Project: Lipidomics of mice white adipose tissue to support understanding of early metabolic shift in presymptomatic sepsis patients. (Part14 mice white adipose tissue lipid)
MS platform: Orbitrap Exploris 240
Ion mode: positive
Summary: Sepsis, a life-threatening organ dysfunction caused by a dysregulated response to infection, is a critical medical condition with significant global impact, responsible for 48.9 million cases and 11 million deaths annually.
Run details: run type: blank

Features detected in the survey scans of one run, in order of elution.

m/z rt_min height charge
832.240 13.70 9.0e4 -
777.574 13.70 8.6e4 -
475.414 13.70 6.6e4 -
694.524 13.70 6.0e4 -
789.577 13.71 1.1e5 -
993.816 13.71 7.0e4 -
436.399 13.71 5.4e4 -
610.184 13.72 2.2e5 -
498.452 13.72 9.6e4 -
662.498 13.72 8.6e4 -
652.411 13.72 7.4e4 -
641.591 13.72 7.4e4 -
909.556 13.72 4.8e4 -
509.540 13.73 8.5e4 -
703.546 13.73 7.7e4 -
571.431 13.73 5.7e4 -
628.464 13.73 5.3e4 -
631.895 13.73 5.2e4 -
300.202 13.73 5.1e4 -
966.788 13.73 4.9e4 -
923.290 13.74 1.1e5 -
222.113 13.74 9.3e4 -
922.290 13.74 8.9e4 -
955.707 13.74 7.4e4 -
406.120 13.74 6.5e4 -
568.348 13.74 6.3e4 -
847.620 13.74 6.2e4 -
791.588 13.74 5.4e4 -
686.555 13.74 5.0e4 -
698.593 13.75 1.1e5 -
201.008 13.75 6.5e4 -
898.665 13.77 8.5e4 -
719.528 13.77 8.2e4 -
666.001 13.77 7.2e4 -
832.607 13.77 7.0e4 -
730.352 13.78 1.6e5 1
282.905 13.78 1.2e5 -
725.535 13.78 8.3e4 -
380.337 13.78 7.9e4 -
725.397 13.78 7.6e4 -
743.622 13.78 5.5e4 -
551.345 13.78 5.0e4 -
868.745 13.78 4.9e4 -
937.753 13.79 9.2e4 -
856.636 13.79 8.0e4 -
636.555 13.79 7.2e4 -
699.596 13.79 6.6e4 -
487.393 13.80 5.5e4 -
557.445 13.80 5.5e4 -
701.860 13.80 5.4e4 -
447.118 13.81 6.2e4 -
596.608 13.81 5.9e4 -
669.622 13.82 1.0e5 -
774.564 13.82 9.0e4 -
643.485 13.82 8.4e4 -
985.233 13.83 8.6e4 -
595.372 13.83 7.0e4 -
686.504 13.83 5.9e4 -
626.660 13.83 5.6e4 -
837.620 13.83 5.5e4 -
633.507 13.84 1.1e5 -
1012.289 13.84 8.8e4 -
477.302 13.84 7.7e4 -
681.846 13.84 7.0e4 -
1010.289 13.84 6.9e4 1
657.585 13.84 5.2e4 -
950.802 13.85 2.3e5 1
628.551 13.85 2.1e5 -
978.834 13.85 1.5e5 1
798.595 13.85 9.9e4 3
637.468 13.85 6.6e4 -
832.608 13.85 6.1e4 -
327.008 13.85 5.9e4 -
540.411 13.85 5.5e4 -
922.771 13.86 1.7e5 1
955.759 13.86 7.8e4 1
1006.866 13.86 7.6e4 -
969.736 13.86 7.3e4 -
307.950 13.86 6.9e4 -
784.667 13.86 6.6e4 -
329.005 13.86 5.4e4 -
280.890 13.86 4.9e4 -
739.887 13.88 1.1e5 -
628.381 13.88 1.1e5 -
817.276 13.88 8.8e4 -
869.647 13.88 6.3e4 -
615.488 13.88 6.2e4 -
499.816 13.88 5.4e4 -
469.393 13.88 5.2e4 -
649.481 13.88 5.0e4 -
756.634 13.89 1.8e5 1
611.186 13.89 1.3e5 -
927.727 13.89 9.6e4 1
701.193 13.89 8.2e4 -
875.652 13.89 8.0e4 3
251.047 13.89 7.9e4 -
1282.311 13.89 7.4e4 -
792.571 13.89 6.5e4 -
579.362 13.89 5.3e4 -
565.855 13.90 8.8e4 -
629.555 13.90 8.6e4 -
236.168 13.90 6.6e4 -
585.444 13.90 6.3e4 -
465.128 13.90 6.1e4 -
1281.311 13.90 5.5e4 -
970.741 13.90 5.3e4 -
1059.274 13.91 1.1e5 -
662.498 13.91 8.7e4 -
1101.311 13.91 6.2e4 -
690.500 13.92 9.4e4 -
1400.996 13.92 9.4e4 -
794.584 13.92 9.2e4 -
746.560 13.92 7.1e4 -
717.441 13.92 6.2e4 -
557.445 13.92 5.6e4 -
1262.377 13.93 1.1e5 1
491.309 13.93 6.8e4 -
239.103 13.93 6.7e4 -
225.043 13.93 6.1e4 -
436.261 13.93 5.3e4 -
625.237 13.94 1.6e5 -
1249.375 13.94 1.4e5 -
834.225 13.94 9.0e4 -
796.580 13.94 7.5e4 -
559.517 13.94 7.5e4 -
666.000 13.94 7.3e4 -
673.415 13.94 5.4e4 -
738.506 13.94 4.8e4 -
701.860 13.95 8.9e4 -
305.303 13.95 6.5e4 -
817.944 13.95 6.3e4 -
1013.751 13.95 6.0e4 -
747.549 13.95 5.3e4 -
591.496 13.95 4.8e4 -
694.522 13.96 1.1e5 2
820.602 13.96 8.3e4 -
687.506 13.96 7.8e4 -
624.138 13.96 7.7e4 -
568.348 13.96 7.4e4 -
920.557 13.96 6.0e4 -
369.429 13.96 5.8e4 -
636.980 13.96 5.7e4 -
273.167 13.96 5.5e4 -
243.942 13.96 5.0e4 -
927.187 13.97 1.1e5 -
798.596 13.97 7.6e4 -
653.408 13.97 7.2e4 -
754.656 13.97 7.2e4 -
820.277 13.97 7.0e4 -
310.009 13.97 6.9e4 -
981.598 13.97 5.4e4 -
1056.277 13.99 1.9e5 1
818.594 13.99 9.9e4 -
727.627 13.99 6.5e4 -
933.691 13.99 6.3e4 -
510.400 13.99 6.1e4 -
780.232 13.99 5.5e4 3
894.998 14.00 6.9e4 -
571.430 14.00 6.9e4 -
615.455 14.00 6.5e4 -
789.577 14.01 1.2e5 -
835.223 14.01 7.4e4 -
728.602 14.01 6.2e4 -
672.527 14.01 5.1e4 -
687.443 14.02 1.5e5 -
779.243 14.02 9.3e4 -
256.300 14.02 5.4e4 -
652.672 14.03 8.4e4 -
357.927 14.03 7.4e4 -
587.868 14.03 6.1e4 -
596.605 14.03 6.1e4 -
614.409 14.03 5.8e4 -
668.619 14.04 2.1e5 -
615.580 14.04 1.5e5 1
1011.290 14.04 1.2e5 1
745.548 14.04 1.0e5 -
847.618 14.04 8.8e4 -
321.264 14.04 7.6e4 -
447.118 14.04 6.4e4 -
643.150 14.04 5.8e4 -
703.508 14.04 5.4e4 -
687.202 14.04 5.3e4 -
726.625 14.05 9.1e4 -
876.531 14.05 8.8e4 -
703.413 14.05 8.4e4 -
612.184 14.05 8.2e4 -
666.464 14.05 6.9e4 -
439.382 14.05 6.9e4 -
967.318 14.05 5.9e4 -
1177.209 14.05 5.9e4 1
291.253 14.05 5.2e4 -
538.538 14.06 1.2e5 -
661.496 14.06 7.1e4 -
475.415 14.06 6.8e4 -
964.711 14.06 6.8e4 -
761.221 14.06 6.2e4 -
1399.993 14.07 1.4e5 -
631.393 14.07 9.2e4 -
742.619 14.07 8.0e4 -
739.886 14.07 6.9e4 -
788.579 14.07 6.3e4 -
775.066 14.07 5.4e4 -
721.506 14.08 2.2e5 -
736.476 14.08 7.7e4 -
817.943 14.08 6.4e4 -
609.882 14.08 6.2e4 -
636.556 14.08 5.3e4 -
652.412 14.09 6.0e4 -
628.464 14.09 5.4e4 -
985.232 14.11 8.9e4 2
776.573 14.11 7.4e4 -
570.435 14.11 7.1e4 -
573.360 14.11 5.3e4 -
817.276 14.12 8.1e4 -
711.521 14.12 7.2e4 -
875.988 14.12 6.9e4 -
554.426 14.12 5.7e4 -
300.202 14.12 5.2e4 -
797.582 14.12 5.2e4 -
480.426 14.12 4.8e4 -
856.637 14.13 1.0e5 -
996.311 14.13 8.9e4 -
681.846 14.13 8.3e4 -
876.267 14.13 6.9e4 -
672.491 14.13 6.9e4 -
1000.288 14.13 5.1e4 -
972.727 14.13 4.9e4 -
766.580 14.14 1.1e5 -
733.547 14.14 1.0e5 -
998.306 14.14 8.5e4 1
837.292 14.14 7.9e4 -
1024.621 14.14 7.2e4 -
832.607 14.14 6.8e4 -
499.816 14.14 6.3e4 -
672.527 14.14 6.1e4 -
557.445 14.14 6.0e4 -
1035.681 14.14 5.9e4 -
914.677 14.14 5.8e4 -
740.640 14.15 1.7e5 1
550.629 14.15 1.1e5 -
753.562 14.15 7.8e4 -
666.002 14.15 6.5e4 -
307.950 14.15 6.0e4 -
979.836 14.15 5.6e4 -
1398.990 14.16 1.5e5 -
745.595 14.16 1.1e5 1
796.703 14.16 1.0e5 -
672.241 14.16 8.5e4 -
818.597 14.16 8.1e4 -
956.210 14.16 7.6e4 2
631.393 14.16 7.4e4 -
239.103 14.16 7.2e4 -
453.343 14.16 6.7e4 -
1013.750 14.16 6.4e4 -
682.486 14.17 2.3e5 -
888.303 14.17 1.8e5 1
464.131 14.17 1.0e5 -
447.346 14.17 5.9e4 -
627.235 14.17 5.2e4 -
549.918 14.17 4.9e4 -
998.292 14.18 6.2e4 -
413.266 14.18 5.7e4 -
797.929 14.18 5.4e4 -
334.915 14.18 5.3e4 -
604.455 14.18 5.3e4 -
825.605 14.19 9.1e4 -
571.431 14.19 7.5e4 -
777.577 14.19 7.5e4 -
305.912 14.19 7.2e4 -
281.052 14.19 5.8e4 -
978.761 14.19 5.6e4 -
969.734 14.19 5.4e4 -
820.277 14.19 5.3e4 -
377.326 14.20 7.7e4 -
770.651 14.20 6.5e4 -
1043.271 14.20 6.2e4 -
464.431 14.20 5.3e4 -
1350.427 14.22 2.1e5 -
1336.392 14.22 1.1e5 1
1324.395 14.22 9.2e4 -
779.587 14.22 7.9e4 -
298.083 14.22 6.9e4 -
301.141 14.23 9.2e4 -
754.656 14.23 6.7e4 -
607.458 14.23 6.5e4 -
856.305 14.23 6.2e4 -
551.345 14.23 5.9e4 -
811.603 14.24 7.9e4 -
614.409 14.24 5.0e4 -
1131.294 14.25 1.4e5 -
529.414 14.25 4.8e4 -
635.501 14.26 1.1e5 -
614.572 14.26 1.0e5 -
579.535 14.26 7.1e4 -
661.495 14.26 6.9e4 -
836.624 14.26 5.0e4 -
817.277 14.28 8.4e4 -
818.594 14.28 6.1e4 -
991.734 14.28 5.1e4 -
797.929 14.29 7.2e4 -
1014.252 14.29 6.3e4 -
624.138 14.29 6.2e4 -
782.687 14.29 5.5e4 -
535.335 14.29 5.2e4 -
1006.864 14.30 8.6e4 1
955.758 14.30 7.7e4 1
477.302 14.30 6.9e4 -
640.588 14.30 4.9e4 -
894.663 14.31 6.3e4 -
464.431 14.31 5.1e4 -
808.592 14.31 4.8e4 -
1130.294 14.33 1.0e5 -
559.554 14.33 8.3e4 -
623.803 14.33 5.0e4 -
1132.294 14.34 1.4e5 1
758.384 14.35 2.1e5 -
784.665 14.35 1.5e5 1
753.428 14.35 8.1e4 -
875.652 14.35 7.1e4 -
978.833 14.35 6.1e4 -
898.669 14.35 5.1e4 -
543.842 14.36 7.8e4 -
996.604 14.36 7.3e4 -
760.057 14.36 6.7e4 -
955.705 14.36 5.9e4 -
856.637 14.36 5.8e4 -
588.553 14.36 4.9e4 -
585.443 14.37 5.1e4 -
772.274 14.38 2.2e5 1
836.623 14.38 5.4e4 -
226.891 14.38 4.9e4 -
677.512 14.39 9.4e4 -
712.645 14.40 1.6e5 -
698.629 14.40 7.2e4 -
840.729 14.40 5.0e4 -
661.538 14.41 1.5e5 1
636.676 14.41 7.3e4 -
812.697 14.41 5.6e4 -
1013.749 14.41 5.6e4 -
818.594 14.42 5.6e4 -
920.558 14.44 5.1e4 -
391.342 14.44 4.9e4 -
563.588 14.45 5.2e4 -
298.347 14.45 5.0e4 -
1424.446 14.46 1.7e5 -
1410.412 14.46 7.3e4 1
894.999 14.47 5.2e4 -
652.671 14.47 4.9e4 -
837.292 14.47 4.8e4 -
840.624 14.48 5.4e4 -
797.929 14.49 6.6e4 -
591.496 14.49 6.1e4 -
604.456 14.49 5.3e4 -
810.719 14.50 5.5e4 -
772.567 14.50 5.2e4 -
993.744 14.50 4.9e4 -
978.834 14.51 5.6e4 -
541.450 14.51 4.8e4 -
1206.313 14.52 9.9e4 1
1020.698 14.52 5.1e4 -
1204.312 14.54 6.7e4 1
825.604 14.54 6.4e4 -
587.868 14.54 5.7e4 -
551.345 14.54 5.4e4 -
947.285 14.55 7.6e4 -
788.577 14.55 6.9e4 -
612.163 14.55 6.7e4 -
636.981 14.55 6.1e4 -
962.322 14.56 2.2e5 -
948.286 14.56 9.6e4 1
817.276 14.56 6.7e4 -
782.579 14.56 5.6e4 -
300.202 14.56 5.0e4 -
718.531 14.56 5.0e4 -
819.279 14.57 7.6e4 -
673.414 14.57 5.0e4 -
856.304 14.58 6.1e4 -
798.594 14.59 6.8e4 -
895.000 14.59 5.1e4 -
796.581 14.60 8.2e4 1
1246.432 14.60 5.8e4 -
590.551 14.61 8.7e4 -
1204.311 14.61 6.6e4 -
1262.378 14.61 5.2e4 -
676.661 14.61 5.1e4 -
768.671 14.62 1.0e5 1
777.575 14.62 7.5e4 -
1207.312 14.62 6.1e4 -
773.626 14.62 5.9e4 -
601.374 14.62 5.5e4 -
820.277 14.62 5.2e4 -
1043.274 14.62 5.0e4 -
898.667 14.62 4.8e4 -
876.532 14.64 7.2e4 -
791.589 14.64 6.5e4 -
820.602 14.64 6.0e4 -
824.734 14.65 6.0e4 -
668.656 14.65 5.4e4 -
856.304 14.66 7.0e4 -
762.562 14.66 5.0e4 -
